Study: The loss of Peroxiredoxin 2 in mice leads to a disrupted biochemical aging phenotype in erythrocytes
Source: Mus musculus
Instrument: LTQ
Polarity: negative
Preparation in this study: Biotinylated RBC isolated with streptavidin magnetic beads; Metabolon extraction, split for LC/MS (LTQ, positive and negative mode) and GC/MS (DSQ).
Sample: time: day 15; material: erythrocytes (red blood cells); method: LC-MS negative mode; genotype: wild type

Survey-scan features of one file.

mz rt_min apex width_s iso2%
259.0 2.89 1.6e4 3 -
198.1 2.90 2.6e6 2 -
200.1 2.90 8.1e5 2 1
396.8 2.90 1.7e5 3 -
398.8 2.90 9.6e4 4 27
259.7 2.90 6.5e4 2 -
245.9 2.90 1.6e4 2 -
261.7 2.90 1.6e4 3 -
419.1 2.91 1.7e4 3 -
106.5 3.01 1.6e4 3 -
226.1 3.08 1.9e4 2 -
242.1 3.13 4.5e5 2 -
244.0 3.13 4.4e5 2 1
486.7 3.13 4.4e4 2 -
484.6 3.13 2.5e4 2 -
488.7 3.13 2.4e4 2 -
107.2 3.37 3.7e4 3 -
122.4 3.50 1.7e4 6 -
106.4 3.55 1.7e4 5 -
143.2 3.65 4.2e4 3 -
281.2 3.81 4.1e4 3 -
150.1 3.94 2.0e4 6 -
242.3 3.96 2.2e4 2 -
314.8 4.03 2.4e4 2 -
158.3 4.04 4.6e6 2 1
157.5 4.04 7.5e5 3 -
204.1 4.04 3.8e4 2 13
203.2 4.04 1.5e4 2 -
156.6 4.04 8.7e4 2 -
106.4 4.06 2.4e4 31 -
143.2 4.09 1.6e5 3 -
253.1 4.26 1.7e4 2 -
512.2 4.36 1.7e4 2 14
229.1 4.37 3.5e4 3 -
211.1 4.55 2.8e4 3 -
157.2 4.59 1.4e5 2 -
293.2 4.64 1.7e5 3 -
243.2 4.67 3.9e5 2 2
145.0 4.72 5.1e4 127 -
305.2 4.73 4.5e4 2 5
424.8 4.79 7.7e4 2 -
362.9 4.79 3.7e4 2 -
112.1 4.80 3.1e5 41 -
311.1 4.80 3.8e4 2 -
106.3 4.82 2.6e4 12 -
299.3 4.82 2.1e4 2 -
313.2 4.84 5.1e4 2 -
250.3 4.91 1.7e4 3 -
190.3 4.92 9.1e6 2 1
189.5 4.92 2.2e6 2 -
236.1 4.92 5.8e4 2 -
381.2 4.92 4.5e4 4 8
380.2 4.92 3.3e4 4 -
250.9 4.92 2.1e4 3 -
188.5 4.92 2.2e5 2 -
381.1 4.92 3.2e4 2 -
187.4 4.92 2.5e4 2 -
235.2 4.92 2.3e4 3 -
257.3 4.93 2.5e4 2 -
376.2 4.93 1.7e4 2 17
297.2 4.95 8.2e4 2 -
171.2 4.95 7.7e4 3 -
311.1 4.96 1.8e4 2 -
339.2 5.00 2.7e4 2 -
645.1 5.00 1.7e4 2 9
474.7 5.01 7.6e4 2 -
412.9 5.01 3.1e4 2 -
257.2 5.04 2.1e4 2 -
407.3 5.05 2.6e4 2 -
211.2 5.06 1.9e4 2 -
447.2 5.06 1.6e4 2 -
279.2 5.07 7.6e4 2 -
271.2 5.07 6.8e4 2 -
291.9 5.07 1.8e4 3 -
298.3 5.07 1.5e4 2 -
339.2 5.08 1.0e5 2 -
377.8 5.10 2.6e4 4 -
316.3 5.10 1.9e4 4 -
330.6 5.10 1.6e4 2 -
341.2 5.11 2.6e4 2 -
277.1 5.11 4.9e5 2 -
338.7 5.11 1.9e5 2 -
194.1 5.12 3.6e4 2 -
337.4 5.12 1.5e4 4 -
353.2 5.13 1.8e4 2 -
249.2 5.14 1.5e5 2 -
310.9 5.14 9.5e4 1 -
149.1 5.14 5.8e4 2 -
370.8 5.14 2.1e4 2 -
263.2 5.14 2.0e4 2 -
301.0 5.14 1.7e4 3 -
742.2 5.15 6.7e4 2 14
362.8 5.16 3.5e4 3 -
317.2 5.17 3.4e5 1 -
367.3 5.17 5.6e4 3 -
378.6 5.17 4.4e4 2 -
266.4 5.17 1.6e4 2 -
402.2 5.19 2.5e4 3 -
463.7 5.20 1.9e4 2 -
106.2 5.21 2.5e4 8 -
222.4 5.21 2.2e4 2 -
229.1 5.21 1.9e4 3 -
199.2 5.21 3.6e5 2 3
381.3 5.21 2.9e5 2 6
367.3 5.22 2.2e4 2 -
359.2 5.23 2.2e4 2 -
235.2 5.23 2.0e4 2 -
646.1 5.23 2.1e5 2 9
632.1 5.23 4.5e4 2 11
644.1 5.23 2.0e4 2 -
322.4 5.23 1.7e4 2 -
315.4 5.23 1.6e4 2 -
395.4 5.25 3.4e4 3 -
387.0 5.25 2.3e4 3 -
456.5 5.25 2.7e5 2 4
412.9 5.25 4.8e4 2 -
417.2 5.25 2.8e4 2 -
455.2 5.25 2.1e4 2 -
453.3 5.25 2.1e4 3 -
265.2 5.26 4.7e4 2 -
358.9 5.26 3.7e4 5 -
357.0 5.26 3.0e4 2 -
455.9 5.26 2.9e4 3 -
397.3 5.26 2.8e4 3 -
250.4 5.26 2.3e4 2 -
418.4 5.26 2.0e4 2 -
419.0 5.26 1.6e4 2 -
730.5 5.26 1.6e4 2 -
297.3 5.27 9.0e4 3 -
296.3 5.27 5.7e4 2 -
225.2 5.27 3.7e4 2 -
295.3 5.27 2.5e4 5 -
238.4 5.27 1.6e4 2 -
818.2 5.28 3.2e4 18 -
134.3 5.28 3.2e4 4 -
531.3 5.28 2.1e4 2 -
109.2 5.28 2.0e4 2 -
213.3 5.29 3.1e7 2 1
426.9 5.29 1.4e6 2 -
258.9 5.29 3.0e5 2 -
426.0 5.29 2.3e5 2 -
338.4 5.29 6.4e4 3 -
328.3 5.29 3.6e4 2 -
387.2 5.29 2.7e4 2 -
273.0 5.29 2.5e4 2 -
106.2 5.29 2.3e4 2 -
274.0 5.29 2.0e4 2 -
469.4 5.29 2.0e4 2 -
449.3 5.29 1.9e4 2 -
375.2 5.29 1.8e4 2 -
833.2 5.29 1.6e4 5 -
310.4 5.30 4.1e4 2 -
447.6 5.30 2.5e4 3 -
299.3 5.30 1.2e5 2 -
341.1 5.30 2.6e4 2 -
373.0 5.30 2.2e4 4 -
547.5 5.30 1.8e4 2 -
360.2 5.30 1.5e4 5 -
399.1 5.31 4.3e4 2 -
460.6 5.31 3.1e4 2 -
275.2 5.31 1.9e4 3 -
385.2 5.32 8.7e4 3 -
409.4 5.32 5.0e4 3 -
359.3 5.32 3.1e4 4 -
383.1 5.32 3.0e4 2 -
175.1 5.32 2.4e4 32 -
339.8 5.32 2.3e4 2 -
384.4 5.32 2.0e4 3 -
309.3 5.32 1.8e4 5 -
311.2 5.32 2.4e5 2 9
385.0 5.32 1.1e5 4 -
444.6 5.32 2.7e4 2 -
372.4 5.32 2.6e4 6 -
373.8 5.32 2.1e4 3 -
324.3 5.33 4.2e4 3 -
819.2 5.33 1.9e4 2 -
321.4 5.33 1.6e4 2 -
254.4 5.34 1.5e7 1 2
253.5 5.34 4.5e6 2 -
252.5 5.34 9.8e5 2 -
509.3 5.34 6.8e5 1 4
508.4 5.34 3.8e5 1 -
251.5 5.34 2.2e5 2 -
507.4 5.34 2.1e5 2 -
300.2 5.34 1.8e5 1 -
299.2 5.34 8.8e4 1 -
250.5 5.34 6.1e4 2 -
506.4 5.34 5.7e4 1 -
421.3 5.34 5.4e4 1 -
468.0 5.34 4.1e4 2 -
239.3 5.34 4.0e4 2 -
249.4 5.34 3.0e4 2 -
422.3 5.34 2.8e4 1 -
314.3 5.34 2.6e4 1 -
423.4 5.34 2.0e4 2 -
512.3 5.34 2.0e4 2 -
467.4 5.34 1.6e4 3 -
401.1 5.34 1.6e4 6 -
482.1 5.35 9.2e4 2 -
440.3 5.35 1.6e4 2 -
227.3 5.35 1.9e6 1 1
352.9 5.35 1.3e5 2 -
291.3 5.35 1.3e5 2 -
481.0 5.35 4.5e4 2 -
273.0 5.35 3.9e4 1 -
352.2 5.35 3.2e4 1 -
455.1 5.35 2.5e4 2 -
516.6 5.36 2.2e4 3 -
456.2 5.36 1.6e4 3 -
277.2 5.37 3.1e5 2 -
301.3 5.37 2.3e5 2 -
248.2 5.37 2.1e4 2 -
325.2 5.37 2.9e5 2 -
388.1 5.37 1.5e4 4 -
386.7 5.38 6.7e4 3 -
293.2 5.38 4.0e4 4 -
568.2 5.38 3.3e4 1 -
323.3 5.38 1.9e4 3 -
354.8 5.38 1.8e4 14 -
544.2 5.39 1.0e5 1 -
425.2 5.39 1.5e4 5 -
151.2 5.39 3.0e4 19 -
453.4 5.39 1.9e4 1 -
253.3 5.40 5.9e5 2 -
429.3 5.40 2.2e4 1 -
307.3 5.40 2.1e4 2 -
489.3 5.40 2.0e4 1 -
430.3 5.40 1.6e4 1 -
305.3 5.40 9.6e4 3 -
366.8 5.40 7.9e4 2 15
270.4 5.40 5.0e4 2 -
271.3 5.40 3.5e4 3 -
648.1 5.40 1.9e4 3 -
241.3 5.42 8.0e5 3 4
481.3 5.42 3.8e5 1 10
830.4 5.42 1.9e5 9 -
327.3 5.42 1.6e5 1 -
398.5 5.42 2.7e4 6 -
406.5 5.42 2.0e4 3 -
637.7 5.42 1.8e4 3 -
399.9 5.42 1.6e4 3 -
303.3 5.42 1.6e6 2 -
349.1 5.42 5.7e4 1 -
343.2 5.42 4.2e4 2 -
394.3 5.42 3.2e4 1 -
396.3 5.42 2.1e4 2 -
607.1 5.42 1.6e4 3 -
279.3 5.43 8.7e5 1 -
339.3 5.43 1.7e5 2 11
400.8 5.43 3.8e4 3 -
439.2 5.43 3.6e4 1 -
348.5 5.43 2.8e4 2 -
324.7 5.43 2.7e4 2 -
330.6 5.44 5.5e4 3 -
315.2 5.44 1.9e4 2 -
337.3 5.44 1.6e4 3 -
383.2 5.44 1.5e4 3 -
267.3 5.45 1.0e5 2 -
106.9 5.45 8.5e4 21 -
471.4 5.45 1.7e4 1 -
636.8 5.45 1.5e4 12 -
329.4 5.45 6.6e4 2 -
289.1 5.45 3.1e4 2 -
286.5 5.47 8.7e5 1 2
489.3 5.47 2.1e5 1 12
285.5 5.47 2.0e5 1 -
832.5 5.47 5.3e4 15 -
380.5 5.47 1.7e4 9 -
305.3 5.47 1.2e5 1 -
402.4 5.47 5.2e4 2 -
221.3 5.47 4.1e4 2 -
381.3 5.47 4.1e4 2 -
522.2 5.47 2.8e4 1 -
401.3 5.47 2.0e4 3 -
230.3 5.47 1.7e4 3 -
301.0 5.48 1.5e5 2 -
229.2 5.48 3.3e4 2 -
425.5 5.48 1.7e4 2 -
470.0 5.48 1.5e4 2 -
378.2 5.48 1.5e4 4 -
255.3 5.48 9.5e6 2 2
473.3 5.48 1.3e6 2 5
512.0 5.48 1.1e5 1 -
510.2 5.48 9.7e4 1 -
534.7 5.48 9.2e4 2 -
534.0 5.48 5.3e4 2 -
300.4 5.48 3.0e4 3 -
469.1 5.48 1.9e4 3 -
536.7 5.48 1.7e4 3 -
584.2 5.48 1.5e4 3 -
232.3 5.50 1.5e5 2 9
278.3 5.50 1.7e4 11 -
281.3 5.51 1.8e6 2 -
327.2 5.51 3.8e4 4 -
135.2 5.51 2.7e4 15 -
562.7 5.51 2.0e4 3 -
405.4 5.51 1.9e4 10 -
423.0 5.51 1.9e4 2 -
396.4 5.51 1.5e4 4 -
243.2 5.52 1.9e4 7 -
326.5 5.52 1.8e4 4 -
269.3 5.52 4.1e5 2 -
298.4 5.52 1.8e4 5 -
331.3 5.53 2.3e5 6 12
759.6 5.53 4.3e4 8 -
172.3 5.53 4.0e4 55 -
302.5 5.53 4.4e5 1 -
351.3 5.53 2.2e5 3 -
301.5 5.53 1.1e5 1 -
359.2 5.53 4.0e4 2 -
347.4 5.53 3.2e4 14 -
717.6 5.53 2.8e4 11 -
300.5 5.53 2.1e4 2 -
246.2 5.54 4.3e4 2 -
560.6 5.54 2.1e4 9 -
445.4 5.55 1.5e5 14 19
461.3 5.55 4.9e4 5 -
328.5 5.55 2.0e4 5 -
307.3 5.55 2.3e4 2 -
543.3 5.55 1.5e4 3 -
248.2 5.56 9.0e4 2 -
806.4 5.56 5.3e4 6 -
271.4 5.56 1.9e4 5 -
406.5 5.56 1.8e4 9 -
559.5 5.57 3.8e4 12 -
295.4 5.57 3.3e4 4 -
208.2 5.57 1.6e4 3 -
372.3 5.57 2.1e4 3 -
847.5 5.57 1.5e4 11 -
205.2 5.58 5.8e5 2 3
345.3 5.58 2.9e5 15 -
403.4 5.58 8.2e4 54 -
500.3 5.58 7.3e4 2 -
339.3 5.58 3.9e4 2 -
314.6 5.58 2.8e4 3 -
760.6 5.58 2.8e4 19 -
566.6 5.59 1.9e4 4 -
807.5 5.59 5.2e4 5 -
648.6 5.59 4.3e4 7 -
101.2 5.59 2.9e4 6 -
394.4 5.59 2.9e4 2 -
875.7 5.59 2.8e4 7 -
524.3 5.61 4.6e4 2 -
483.4 5.61 2.9e4 2 -
420.5 5.61 2.5e4 2 -
415.4 5.61 2.4e4 2 -
538.6 5.61 2.0e4 4 -
669.2 5.61 1.9e4 4 -
116.1 5.61 1.9e4 2 -
717.3 5.61 1.6e4 2 -
732.5 5.61 1.6e4 4 -
858.6 5.61 1.5e4 5 -
862.2 5.61 1.5e4 4 -
652.8 5.61 1.5e4 2 -
318.6 5.61 2.8e7 2 2
317.8 5.61 8.0e6 2 -
637.5 5.61 4.6e6 2 6
635.6 5.61 7.0e5 2 -
364.2 5.61 4.5e5 2 6
660.1 5.61 4.2e4 2 -
574.3 5.61 3.3e4 2 -
362.3 5.61 2.4e4 2 -
453.6 5.61 2.3e4 2 -
663.7 5.61 2.1e4 3 -
664.6 5.61 2.0e4 4 -
443.2 5.61 1.9e4 3 -
482.4 5.61 1.9e4 3 -
573.5 5.61 1.9e4 2 -
742.5 5.61 1.7e4 3 -
376.3 5.61 1.7e4 3 -
132.2 5.61 1.7e4 3 -
169.2 5.61 1.5e4 34 -
636.5 5.62 2.1e6 2 -
316.8 5.62 1.0e6 2 -
634.7 5.62 2.7e5 3 -
363.4 5.62 2.2e5 2 -
315.7 5.62 9.0e4 2 -
500.4 5.62 7.0e4 2 19
416.4 5.62 4.5e4 2 -
378.3 5.62 4.0e4 2 -
633.7 5.62 3.9e4 3 -
402.4 5.62 2.9e4 3 -
792.5 5.62 2.2e4 2 -
664.3 5.62 2.0e4 3 -
503.2 5.62 2.0e4 2 -
772.4 5.62 1.9e4 2 -
440.3 5.62 1.8e4 3 -
722.4 5.62 1.8e4 2 -
170.3 5.62 1.8e4 3 -
131.2 5.62 1.7e4 26 -
442.4 5.62 1.6e4 2 -
670.3 5.62 1.5e4 4 -
379.2 5.63 3.6e4 2 -
885.6 5.63 2.1e4 1 -
526.4 5.63 1.7e4 3 -
818.5 5.63 1.6e4 5 -
601.0 5.63 8.8e4 2 -
602.4 5.64 1.9e5 3 14
601.5 5.64 1.3e5 4 -
476.3 5.64 2.8e4 2 -
